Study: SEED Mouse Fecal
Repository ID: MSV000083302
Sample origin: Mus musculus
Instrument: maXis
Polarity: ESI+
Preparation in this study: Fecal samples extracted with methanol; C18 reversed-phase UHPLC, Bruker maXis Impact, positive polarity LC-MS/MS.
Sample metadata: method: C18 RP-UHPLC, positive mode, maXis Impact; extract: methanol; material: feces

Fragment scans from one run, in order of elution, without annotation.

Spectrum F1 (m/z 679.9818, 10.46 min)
678.4565 45; 496.3376 34; 467.3150 35; 329.1598 53; 267.1257 34; 255.1249 37; 251.1264 35; 211.0984 34; 209.0844 33; 197.0818 47; 195.1025 36; 181.0861 38; 137.0588 46; 123.0442 100

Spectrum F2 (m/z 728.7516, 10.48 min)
728.7502 100; 726.4974 7; 685.4497 4; 369.1957 6; 329.1631 9; 255.1261 7; 237.1148 6; 209.0823 7; 197.0834 6; 181.0866 7; 179.0711 6; 133.0894 5; 123.0440 9; 117.0931 6

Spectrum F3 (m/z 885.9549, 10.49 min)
885.9535 100; 883.2703 2; 882.9349 4; 882.6039 4; 591.3958 2; 562.3775 2; 533.3518 2; 475.3141 2; 446.2917 2; 417.2739 2; 175.1366 2; 117.0931 3; 99.0823 2; 87.0462 2

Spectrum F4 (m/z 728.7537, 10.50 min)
728.7515 100; 726.4911 7; 685.4468 5; 403.2032 4; 385.1913 5; 329.1641 5; 255.1248 7; 237.1127 7; 209.0816 6; 197.0811 7; 195.1058 4; 181.0869 7; 123.0444 9; 117.0937 5

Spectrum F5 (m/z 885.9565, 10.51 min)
885.9550 100; 883.2687 2; 882.9349 2; 882.6060 2; 837.5964 2; 837.2496 2; 678.4589 2; 562.3822 2; 525.3592 2; 504.3379 2; 467.3180 2; 197.0824 2; 175.1361 3; 117.0927 3

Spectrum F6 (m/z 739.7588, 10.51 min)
739.7582 100; 737.4976 7; 467.3127 4; 311.1523 4; 255.1275 6; 237.1136 4; 209.0818 5; 197.0837 6; 195.1040 7; 181.0875 5; 137.0601 6; 133.0897 5; 123.0447 11; 117.0941 4

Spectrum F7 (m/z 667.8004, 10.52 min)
667.7995 100; 621.4352 3; 505.3400 4; 467.3170 6; 447.3014 5; 409.2758 4; 389.2633 4; 380.2544 4; 237.1140 3; 211.0973 4; 209.0824 3; 197.0832 3; 123.0444 6; 117.0931 3

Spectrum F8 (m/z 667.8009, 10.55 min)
667.8008 100; 621.4301 3; 525.3601 3; 505.3454 4; 496.3392 4; 467.3181 4; 447.3046 4; 438.2941 4; 409.2786 3; 389.2586 3; 380.2530 3; 193.0867 2; 123.0450 3; 117.0922 2

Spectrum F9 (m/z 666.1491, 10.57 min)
621.4315 64; 554.3817 46; 525.3594 46; 505.3425 73; 496.3375 59; 467.3157 70; 447.3011 100; 438.2972 72; 409.2739 73; 389.2582 65; 351.2276 44; 137.0601 47; 123.0448 68; 117.0933 44

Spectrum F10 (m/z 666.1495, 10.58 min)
621.4395 63; 505.3441 78; 496.3387 65; 467.3190 100; 447.3026 90; 438.7947 58; 438.2985 79; 409.7784 52; 409.2766 83; 389.2586 76; 380.2549 53; 329.1662 53; 237.1151 55; 117.0930 65

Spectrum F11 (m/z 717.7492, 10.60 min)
717.7462 100; 716.1675 12; 715.5963 4; 715.4863 5; 715.3700 4; 329.1638 7; 255.1290 7; 211.0984 4; 209.0831 8; 197.0824 6; 181.0871 7; 137.0617 8; 123.0449 10; 117.0939 6

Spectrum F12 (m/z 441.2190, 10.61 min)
439.2348 36; 295.1567 42; 255.1241 45; 251.1304 35; 237.1150 39; 223.0991 39; 209.0822 52; 197.0839 43; 195.1053 41; 193.0871 45; 183.0666 43; 181.0879 65; 137.0606 49; 123.0454 100
